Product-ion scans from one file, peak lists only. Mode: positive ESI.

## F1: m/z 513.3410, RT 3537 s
strong (>30%): 491.3135 513.3410
